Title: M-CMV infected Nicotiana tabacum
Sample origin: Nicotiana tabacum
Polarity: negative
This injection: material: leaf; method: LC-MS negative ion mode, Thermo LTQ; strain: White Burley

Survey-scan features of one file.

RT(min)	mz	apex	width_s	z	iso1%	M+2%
0.82	418.9	1.4e3	2	-	-	-
0.82	525.2	1.1e3	2	-	-	-
0.82	496.7	1.0e3	4	-	-	-
0.82	515.0	9.8e2	2	-	-	-
0.82	85.1	8.9e2	11	-	-	-
0.82	510.4	8.6e2	2	-	-	-
0.82	532.4	5.6e2	2	-	-	-
0.83	276.4	8.6e2	4	-	-	-
0.83	316.1	5.9e2	7	-	-	-
0.85	234.0	9.5e2	5	-	-	-
0.85	82.5	6.2e2	4	-	-	-
0.85	394.4	4.9e2	3	-	-	-
0.86	302.4	7.8e2	5	-	-	-
0.87	310.9	4.4e3	3	-	-	-
0.88	309.2	1.1e3	5	-	-	-
0.88	176.1	1.0e3	10	-	-	-
0.88	321.3	8.2e2	3	-	-	-
0.89	304.0	3.0e3	3	-	-	-
0.89	312.9	5.4e2	4	-	-	-
0.91	264.9	2.3e3	2	-	-	-
0.91	215.1	2.1e3	2	-	-	-
0.91	274.5	7.2e2	5	-	-	-
0.92	316.5	6.5e2	4	-	-	-
0.92	228.1	8.9e2	5	-	-	-
0.92	370.2	5.1e2	6	-	-	-
0.94	236.0	1.2e3	4	-	-	-
0.94	317.3	6.4e2	7	-	-	-
0.94	234.1	5.5e2	4	-	-	-
0.94	550.2	5.2e2	4	-	-	-
0.97	260.1	1.4e3	3	-	-	-
0.98	316.9	5.7e2	6	-	-	-
1.00	200.2	8.9e2	14	-	-	-
1.00	263.0	6.9e2	3	-	-	-
1.01	222.1	4.0e3	3	-	-	-
1.01	327.2	2.0e3	2	1	16	-
1.02	243.1	1.7e3	3	-	-	-
1.02	111.2	1.6e3	6	-	-	-
1.02	503.2	6.7e2	3	-	-	-
1.03	305.1	1.5e3	3	-	-	-
1.04	393.2	1.1e3	3	1	36	-
1.04	320.1	1.0e3	3	-	-	-
1.04	342.2	9.0e2	3	-	-	-
1.05	253.0	1.7e3	4	-	-	-
1.05	252.5	1.0e3	6	-	-	-
1.05	694.5	6.0e2	6	-	-	-
1.06	204.1	9.3e2	2	-	-	-
1.06	368.8	8.9e2	4	-	-	-
1.06	371.1	5.8e2	4	-	-	-
1.06	290.9	5.5e2	4	-	-	-
1.06	475.1	5.5e2	2	-	-	-
1.06	325.1	5.5e2	4	-	-	-
1.07	302.9	4.3e3	2	1	16	-
1.07	402.8	3.4e3	2	1	21	27
1.07	477.2	2.1e3	2	-	-	-
1.07	493.3	2.0e3	2	1	13	25
1.07	417.1	1.9e3	2	1	27	-
1.07	338.2	1.6e3	2	1	19	29
1.07	551.2	1.4e3	2	1	31	23
1.07	401.1	1.3e3	2	-	-	-
1.07	358.2	1.3e3	2	-	-	-
1.07	331.1	1.3e3	2	-	-	-
1.07	196.4	1.2e3	3	-	-	-
1.07	326.3	9.3e2	2	-	-	-
1.07	459.1	9.0e2	2	1	45	-
1.07	567.2	8.8e2	2	1	38	-
1.07	363.1	7.3e2	2	-	-	-
1.07	479.3	6.5e2	2	1	32	-
1.07	701.3	6.5e2	1	-	-	-
1.07	687.3	5.2e2	2	1	26	-
1.07	625.1	4.9e2	3	-	-	-
1.08	359.1	2.9e3	2	1	21	23
1.08	235.0	2.0e3	2	-	-	-
1.08	402.1	1.7e3	2	-	-	-
1.08	206.1	1.4e3	2	-	-	-
1.08	268.2	1.3e3	4	-	-	-
1.08	447.2	8.1e2	1	-	-	-
1.08	397.1	7.6e2	4	-	-	-
1.08	313.9	6.1e2	5	-	-	-
1.08	419.2	5.9e2	3	-	-	-
1.08	347.2	5.4e2	2	-	-	-
1.09	202.1	3.2e3	2	-	-	-
1.09	245.1	1.4e3	2	-	-	-
1.09	308.1	1.2e3	3	-	-	-
1.09	96.3	3.8e3	6	-	-	-
1.10	373.1	3.8e3	2	1	25	-
1.10	278.7	3.7e3	7	-	-	-
1.11	279.1	3.2e3	3	-	-	-
1.11	282.6	7.3e2	4	-	-	-
1.12	252.5	7.4e2	4	-	-	-
1.12	234.5	5.1e2	3	-	-	-
1.13	278.3	8.8e2	4	-	-	-
1.13	310.5	5.5e2	5	-	-	-
1.14	90.3	1.8e3	3	-	-	-
1.14	503.2	1.8e3	2	1	30	-
1.14	259.0	1.1e3	5	-	-	-
1.15	217.0	2.5e3	2	-	-	-
1.15	257.2	7.6e2	3	-	-	-
1.15	296.4	5.0e2	8	-	-	-
1.16	267.1	1.6e3	4	-	-	-
1.16	405.1	1.6e3	3	1	20	16
1.16	365.1	1.6e3	4	-	-	-
1.16	216.1	1.2e3	2	-	-	-
1.17	203.1	4.3e3	2	-	-	-
1.17	173.1	2.6e3	2	-	-	-
1.17	172.1	2.3e3	2	-	-	-
1.17	188.2	1.9e3	2	-	-	-
1.17	313.0	1.6e3	2	-	-	-
1.17	445.2	1.1e3	1	-	-	-
1.17	261.0	1.0e3	6	-	-	-
1.17	295.1	9.5e2	2	-	-	-
1.17	301.3	7.9e2	2	-	-	-
1.17	303.0	7.5e2	2	-	-	-
1.17	258.1	7.3e2	2	-	-	-
1.18	281.0	2.5e3	2	-	-	-
1.18	437.1	2.0e3	2	1	23	-
1.18	302.1	2.0e3	2	-	-	-
1.18	279.9	1.5e3	4	-	-	-
1.18	317.9	1.1e3	3	-	-	-
1.18	317.2	8.4e2	3	-	-	-
1.18	369.2	7.4e2	2	1	40	-
1.18	358.1	7.2e2	7	-	-	-
1.18	399.2	6.9e2	2	-	-	-
1.18	372.1	5.1e2	1	-	-	-
1.18	436.6	5.1e2	3	-	-	-
1.19	237.8	1.3e3	5	-	-	-
1.19	196.1	6.7e2	6	-	-	-
1.19	294.0	5.5e2	2	-	-	-
1.20	254.6	1.6e3	4	-	-	-
1.20	327.1	6.0e2	3	-	-	-
1.21	226.0	2.7e3	3	-	-	-
1.21	329.3	1.1e3	5	-	-	-
1.21	285.8	1.0e3	3	-	-	-
1.22	319.7	5.4e2	8	-	-	-
1.23	467.2	4.8e2	3	-	-	-
1.24	236.1	1.1e3	5	-	-	-
1.24	282.1	8.9e2	4	-	-	-
1.26	341.9	5.9e2	4	-	-	-
1.26	258.2	5.6e2	4	-	-	-
1.26	319.4	5.4e2	6	-	-	-
1.26	503.0	1.5e3	4	-	-	-
1.26	380.1	7.0e2	3	-	-	-
1.26	327.9	5.0e2	4	-	-	-
1.26	433.1	4.7e2	3	-	-	-
1.27	86.4	1.8e3	7	-	-	-
1.27	373.2	7.9e2	5	-	-	-
1.27	396.7	6.6e2	4	-	-	-
1.27	300.2	4.8e2	5	-	-	-
1.28	173.1	2.7e3	3	-	-	-
1.28	108.1	1.0e3	5	-	-	-
1.29	297.1	2.9e3	3	1	17	-
1.29	217.0	1.7e3	3	-	-	-
1.29	314.1	5.1e2	5	-	-	-
1.30	208.0	3.4e3	2	-	-	-
1.32	170.1	2.7e3	4	-	-	-
1.32	142.1	1.7e3	3	-	-	-
1.32	247.1	1.1e3	2	-	-	-
1.32	353.2	5.8e2	3	-	-	-
1.33	500.2	3.7e3	2	1	28	-
1.33	361.1	3.1e3	2	1	23	16
1.34	311.2	1.1e3	3	-	-	-
1.34	278.2	4.8e2	5	-	-	-
1.35	470.2	5.6e2	4	1	43	-
1.36	234.2	7.9e2	2	-	-	-
1.36	287.1	5.2e2	3	-	-	-
1.36	374.3	5.1e2	2	-	-	-
1.36	292.1	4.9e2	5	-	-	-
1.36	345.0	4.8e2	2	-	-	-
1.37	305.0	3.5e3	2	-	-	-
1.37	525.0	3.3e3	2	-	-	-
1.37	327.0	2.7e3	2	1	15	-
1.37	509.2	2.5e3	2	-	-	-
1.37	769.1	1.8e3	2	1	25	-
1.37	342.2	1.6e3	4	-	-	-
1.37	303.0	1.4e3	2	-	-	-
1.37	299.1	8.1e2	2	-	-	-
1.37	286.1	7.2e2	3	-	-	-
1.37	511.2	6.3e2	2	-	-	-
1.37	313.2	5.1e2	4	-	-	-
1.37	547.2	4.8e2	1	-	-	-
1.37	399.2	3.8e3	2	1	30	-
1.37	326.4	5.2e2	3	-	-	-
1.38	522.3	1.7e3	2	-	-	-
1.38	304.2	1.4e3	4	-	-	-
1.38	190.3	1.3e3	3	-	-	-
1.38	415.2	1.2e3	1	1	25	-
1.38	439.1	7.8e2	2	-	-	-
1.38	533.3	5.3e2	2	-	-	-
1.38	549.4	5.3e2	3	-	-	-
1.39	250.9	2.5e3	3	-	-	-
1.39	374.0	2.3e3	2	1	33	-
1.39	267.0	2.0e3	2	1	22	-
1.39	205.1	1.9e3	3	-	-	-
1.39	294.9	1.8e3	2	-	-	-
1.39	217.1	1.2e3	5	-	-	-
1.39	309.0	1.1e3	2	1	30	-
1.39	264.1	9.2e2	2	-	-	-
1.39	423.2	8.3e2	3	-	-	-
1.39	265.0	8.3e2	3	-	-	-
1.39	381.2	7.3e2	3	-	-	-
1.39	366.4	7.1e2	3	-	-	-
1.39	321.2	6.7e2	2	-	-	-
1.39	419.1	6.4e2	2	-	-	-
1.39	365.3	5.7e2	4	-	-	-
1.40	175.9	2.5e3	3	-	-	-
1.40	344.1	2.2e3	2	-	-	-
1.40	192.2	1.9e3	5	-	-	-
1.40	188.0	1.6e3	2	-	-	-
1.40	320.1	1.2e3	2	-	-	-
1.40	203.0	5.1e2	2	-	-	-
1.41	301.2	8.3e2	3	-	-	-
1.41	248.0	5.2e2	3	-	-	-
1.41	323.2	1.3e3	3	-	-	-
1.41	257.1	7.4e2	3	-	-	-
1.41	727.4	6.5e2	4	-	-	-
1.42	436.9	2.7e3	2	-	-	-
1.42	240.1	1.2e3	2	-	-	-
1.42	401.1	8.6e2	2	-	-	-
1.42	325.2	8.4e2	2	-	-	-
1.43	236.3	2.1e3	4	-	-	-
1.43	82.5	1.2e3	7	-	-	-
1.43	302.1	1.1e3	3	-	-	-
1.43	194.1	8.4e2	4	-	-	-
1.43	300.1	7.5e2	3	-	-	-
1.43	280.4	7.4e2	3	-	-	-
1.43	337.1	6.2e2	4	-	-	-
1.43	462.2	4.8e2	4	-	-	-
1.44	421.2	3.2e3	2	1	13	-
1.44	293.1	2.8e3	3	-	-	-
1.44	210.1	1.6e3	2	-	-	-
1.45	285.2	3.3e3	2	1	18	-
1.45	665.0	1.1e3	3	1	31	-
1.45	382.3	8.7e2	2	-	-	-
1.45	371.1	8.3e2	2	-	-	-
1.45	497.3	7.5e2	2	-	-	-
1.45	445.2	5.8e2	3	-	-	-
1.45	387.2	5.0e2	3	-	-	-
1.45	297.2	1.5e3	4	-	-	-
1.45	386.1	8.0e2	2	-	-	-
1.45	433.2	7.7e2	2	1	18	-
1.45	317.4	7.0e2	10	-	-	-
1.45	405.3	5.1e2	3	-	-	-
1.45	384.2	5.0e2	2	-	-	-
1.46	343.1	8.8e2	3	-	-	-
1.48	152.0	3.3e3	3	-	-	-
1.48	301.1	1.1e3	3	-	-	-
1.48	307.1	7.7e2	4	-	-	-
1.48	303.1	5.4e2	3	-	-	-
1.49	298.3	4.9e2	1	-	-	-
1.50	142.1	3.8e3	2	-	-	-
1.50	500.2	1.2e3	2	-	-	-
1.50	160.2	6.6e2	8	-	-	-
1.50	280.1	6.5e2	2	-	-	-
1.50	634.2	5.5e2	5	1	55	-
1.50	192.8	4.1e3	35	-	-	-
1.50	293.1	1.6e3	2	-	-	-
1.50	335.2	1.3e3	2	-	-	-
1.50	188.1	1.2e3	3	-	-	-
1.50	242.3	8.2e2	7	-	-	-
1.50	373.1	6.4e2	4	-	-	-
1.51	515.2	4.2e3	2	1	22	-
1.51	90.3	2.7e3	19	-	-	-
1.51	257.2	1.4e3	4	-	-	-
1.52	228.0	2.4e3	2	-	-	-
1.52	383.2	7.0e2	4	-	-	-
1.52	296.2	5.7e2	3	-	-	-
1.52	444.1	5.0e2	2	-	-	-
1.53	267.0	1.9e3	2	-	-	-
1.53	367.2	8.9e2	2	-	-	-
1.53	110.2	4.7e2	12	-	-	-
1.54	250.1	2.0e3	2	-	-	-
1.54	357.1	6.9e2	3	-	-	-
1.55	305.1	2.8e3	2	-	-	-
1.55	343.1	1.6e3	2	-	-	-
1.55	508.2	6.0e2	3	1	39	-
1.55	382.1	1.8e3	4	-	-	-
1.55	359.3	6.0e2	4	-	-	-
1.55	445.3	5.1e2	5	-	-	-
1.56	285.1	2.1e3	2	-	-	-
1.56	727.3	1.6e3	3	1	33	-
1.56	86.4	1.6e3	12	-	-	-
1.56	381.9	1.3e3	4	-	-	-
1.56	419.2	7.3e2	2	1	40	-
1.56	302.3	6.5e2	2	-	-	-
1.57	430.9	3.1e3	3	1	26	22
1.57	224.0	8.5e2	8	-	-	-
1.57	468.9	8.3e2	2	-	-	-
1.57	447.9	7.3e2	3	-	-	-
1.57	237.9	6.9e2	3	-	-	-
1.57	351.1	6.5e2	10	1	38	-
1.58	222.1	1.4e3	4	-	-	-
1.58	827.1	6.3e2	3	1	53	-
1.59	206.9	4.2e3	2	1	20	-
1.59	282.0	3.5e3	2	-	-	-
1.59	250.9	2.3e3	2	1	21	-
1.59	971.6	1.3e3	2	-	-	-
1.59	362.0	6.9e2	2	-	-	-
1.59	335.1	5.5e2	3	-	-	-
1.60	170.0	4.6e3	2	-	-	-
1.60	269.0	3.2e3	2	-	-	-
1.60	88.0	2.5e3	4	-	-	-
1.60	331.9	1.9e3	2	-	-	-
1.60	353.1	1.3e3	3	-	-	-
1.60	433.8	1.1e3	3	1	42	-
1.60	234.1	6.8e2	8	-	-	-
1.60	259.0	6.0e2	7	-	-	-
1.60	327.2	5.2e2	4	-	-	-
1.60	382.7	4.9e2	4	-	-	-
1.60	192.2	1.5e3	7	-	-	-
1.60	228.1	1.4e3	3	-	-	-
1.60	206.2	1.2e3	3	-	-	-
1.60	331.2	9.3e2	4	-	-	-
1.60	363.1	4.9e2	4	-	-	-
1.60	268.0	4.8e2	3	-	-	-
1.61	96.3	3.6e3	8	-	-	-
1.61	175.1	1.6e3	2	-	-	-
1.61	217.1	1.5e3	2	-	-	-
1.61	377.0	6.3e2	2	-	-	-
1.62	373.0	1.8e3	2	1	25	-
1.62	111.1	1.2e3	4	-	-	-
1.62	290.2	5.2e2	2	-	-	-
1.63	257.2	1.5e3	2	-	-	-
1.63	380.3	9.9e2	2	-	-	-
1.63	307.2	8.3e2	2	-	-	-
1.63	325.1	7.1e2	3	-	-	-
1.63	160.1	6.3e2	5	-	-	-
1.63	258.3	5.5e2	7	-	-	-
1.64	263.1	2.6e3	3	-	-	-
1.64	666.2	1.2e3	5	-	-	-
1.64	262.5	7.8e2	4	-	-	-
1.64	379.2	6.5e2	3	-	-	-
1.64	337.1	5.8e2	3	-	-	-
1.64	402.2	5.2e2	6	-	-	-
1.64	316.1	5.2e2	10	-	-	-
1.65	110.1	7.5e2	6	-	-	-
1.65	446.3	4.6e3	2	1	30	-
1.65	291.2	7.9e2	3	-	-	-
1.66	357.1	4.5e3	3	1	19	-
1.66	278.4	7.1e2	7	-	-	-
1.67	266.1	1.9e3	3	-	-	-
1.67	82.5	8.1e2	6	-	-	-
1.67	210.2	7.0e2	5	-	-	-
1.67	416.3	5.4e2	7	-	-	-
1.68	309.1	3.2e3	2	1	25	-
1.68	352.9	1.7e3	3	-	-	-
1.68	267.1	1.2e3	3	-	-	-
1.68	317.1	1.1e3	4	-	-	-
1.68	154.1	1.1e3	3	-	-	-
1.68	989.1	5.7e2	4	-	-	-
1.69	236.1	1.6e3	3	-	-	-
1.69	341.2	4.9e2	3	-	-	-
1.70	369.1	4.4e3	2	1	17	-
1.70	301.0	3.1e3	2	1	17	-
1.70	304.2	8.7e2	3	-	-	-
1.70	364.0	8.1e2	3	1	30	-
1.70	384.1	2.5e3	2	-	-	-
1.70	529.2	1.8e3	2	1	31	-
1.70	367.1	1.2e3	3	-	-	-
1.70	297.2	1.2e3	3	1	27	-
1.70	433.1	1.1e3	2	-	-	-
1.70	300.4	6.0e2	5	-	-	-
1.70	353.1	5.6e2	3	-	-	-
1.71	393.1	2.2e3	2	1	14	-
1.71	251.2	1.7e3	3	1	24	-
1.71	373.2	1.4e3	3	-	-	-
1.71	366.1	1.1e3	3	-	-	-
1.71	352.1	1.1e3	3	-	-	-
1.71	368.2	7.0e2	3	-	-	-
1.72	354.9	3.3e3	2	-	-	-
1.72	328.1	2.8e3	3	-	-	-
1.72	201.1	1.7e3	3	-	-	-
1.72	190.0	1.3e3	3	-	-	-
1.73	666.3	1.5e3	3	-	-	-
1.73	351.1	1.1e3	3	-	-	-
1.74	217.1	1.5e3	4	-	-	-
1.74	464.2	1.5e3	2	-	-	-
1.74	333.2	1.2e3	4	1	21	-
1.74	246.0	8.8e2	2	-	-	-
1.74	374.3	4.7e2	5	-	-	-
1.75	187.0	3.9e3	2	-	-	-
1.75	231.0	1.9e3	3	-	-	-
1.75	429.2	1.3e3	3	-	-	-
1.75	515.2	7.5e2	3	-	-	-
1.75	372.2	2.8e3	2	-	-	-
1.75	403.2	1.3e3	2	1	33	-
1.75	560.4	7.7e2	3	1	33	-
1.75	435.2	5.7e2	4	-	-	-
1.75	425.2	5.2e2	5	-	-	-
1.76	385.2	4.5e3	3	1	17	-
1.77	339.1	2.0e3	2	-	-	-
1.77	447.3	1.6e3	2	1	35	21
1.77	379.2	5.7e2	4	-	-	-
1.78	343.1	3.5e3	2	1	28	-
1.78	293.2	1.6e3	3	-	-	-
1.78	222.1	8.5e2	5	-	-	-
1.78	431.3	8.3e2	3	-	-	-
1.79	263.1	1.3e3	3	-	-	-
1.79	398.2	7.1e2	3	-	-	-
1.79	369.0	7.0e2	2	-	-	-
1.80	262.2	1.1e3	3	-	-	-
1.80	370.2	5.1e2	3	-	-	-
